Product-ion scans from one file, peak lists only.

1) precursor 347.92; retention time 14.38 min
124.98 118
159.97 57
160.96 303
185.95 7
347.92 999
